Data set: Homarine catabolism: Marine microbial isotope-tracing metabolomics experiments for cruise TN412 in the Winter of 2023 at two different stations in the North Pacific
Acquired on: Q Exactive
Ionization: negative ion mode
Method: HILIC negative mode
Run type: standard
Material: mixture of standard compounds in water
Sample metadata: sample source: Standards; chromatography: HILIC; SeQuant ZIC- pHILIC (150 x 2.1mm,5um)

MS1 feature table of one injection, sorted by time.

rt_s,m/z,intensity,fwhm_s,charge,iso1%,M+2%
357,184.007,4.1e4,7,-,-,-
357,103.039,4.0e4,17,-,-,-
358,146.965,1.0e5,33,-,-,-
358,107.024,5.8e4,9,-,-,-
358,188.939,5.5e4,12,-,-,-
358,138.066,5.3e4,10,-,-,-
359,96.959,3.4e4,8,-,-,-
359,75.033,3.3e4,9,-,-,-
360,132.056,2.0e5,12,-,-,-
360,92.024,1.7e5,5,-,-,-
360,68.013,1.3e5,14,-,-,-
360,105.045,1.0e5,11,-,-,-
360,82.029,9.4e4,4,-,-,-
360,110.035,9.0e4,13,-,-,-
360,148.051,9.0e4,11,-,-,-
360,163.062,8.8e4,10,-,-,-
360,122.035,7.9e4,7,-,-,-
360,147.067,6.3e4,10,-,-,-
360,159.066,6.1e4,10,-,-,-
361,81.045,1.3e5,6,-,-,-
361,134.035,8.1e4,15,-,-,-
362,162.959,3.2e4,10,-,-,-
362,100.039,2.8e4,12,-,-,-
363,214.080,1.6e5,25,-,-,-
364,133.032,3.6e4,7,-,-,-
364,171.067,9.5e4,5,-,-,-
365,180.958,4.1e4,15,-,-,-
366,123.946,3.3e4,8,-,-,-
367,61.027,8.2e4,18,-,-,-
367,116.933,5.0e4,14,-,-,-
368,157.011,4.2e4,15,-,-,-
369,172.957,6.4e4,23,-,-,-
370,221.155,3.6e4,29,-,-,-
371,114.935,7.8e4,22,-,-,-
371,311.169,4.4e4,7,-,-,-
371,222.970,3.0e4,9,-,-,-
372,148.112,5.3e4,41,-,-,-
372,133.032,2.9e4,5,-,-,-
373,118.040,9.6e4,11,-,-,-
373,199.170,6.0e4,52,-,-,-
373,187.061,4.1e4,6,-,-,-
374,61.004,4.9e4,16,-,-,-
375,283.630,4.1e4,10,-,-,-
375,90.970,3.1e4,8,-,-,-
375,239.107,2.7e4,8,-,-,-
375,71.013,6.5e4,48,-,-,-
375,239.113,2.9e4,12,-,-,-
376,61.027,6.5e4,11,-,-,-
378,248.901,2.7e4,10,-,-,-
380,212.132,4.7e4,48,-,-,-
381,154.946,3.2e4,6,-,-,-
381,123.901,2.9e4,6,-,-,-
382,131.070,1.0e5,35,-,-,-
384,134.046,1.6e5,6,-,-,-
385,145.051,1.9e5,12,-,-,-
385,107.043,1.6e5,6,-,-,-
385,150.066,1.4e5,6,-,-,-
385,130.040,1.1e5,23,-,-,-
385,110.035,1.0e5,8,-,-,-
385,133.051,1.0e5,10,-,-,-
385,134.035,1.0e5,10,-,-,-
385,95.024,1.0e5,8,-,-,-
385,111.055,1.0e5,8,-,-,-
385,163.062,9.0e4,11,-,-,-
385,122.035,7.2e4,12,-,-,-
385,97.040,7.2e4,9,-,-,-
385,147.067,7.2e4,14,-,-,-
385,186.078,6.8e4,6,-,-,-
385,157.051,6.1e4,11,-,-,-
385,114.019,3.6e4,14,-,-,-
385,107.037,3.2e4,6,-,-,-
386,82.960,3.1e4,17,-,-,-
387,120.056,1.2e5,13,-,-,-
387,148.051,8.8e4,23,-,-,-
387,131.035,6.6e4,16,-,-,-
387,108.056,3.9e4,5,-,-,-
387,221.154,3.8e4,10,-,-,-
387,121.051,9.3e4,17,-,-,-
387,65.997,8.5e4,11,-,-,-
387,99.008,5.3e4,17,-,-,-
387,107.024,5.1e4,10,-,-,-
387,78.918,3.6e4,23,-,-,-
388,82.029,1.6e5,7,-,-,-
388,238.128,5.8e4,61,-,-,-
388,96.056,5.4e4,9,-,-,-
388,473.283,5.1e4,47,-,-,-
389,134.046,1.2e5,6,-,-,-
390,146.024,4.4e4,11,-,-,-
391,142.050,4.0e4,24,-,-,-
393,96.976,8.9e4,111,-,-,-
393,95.975,3.2e4,12,-,-,-
394,81.045,1.3e5,19,-,-,-
394,61.017,1.3e5,16,-,-,-
394,61.027,9.0e4,15,-,-,-
394,184.007,4.5e4,34,-,-,-
395,116.933,3.8e4,24,-,-,-
395,180.958,2.9e4,5,-,-,-
396,212.132,4.7e4,18,-,-,-
396,123.949,3.6e4,6,-,-,-
398,157.011,5.7e4,27,-,-,-
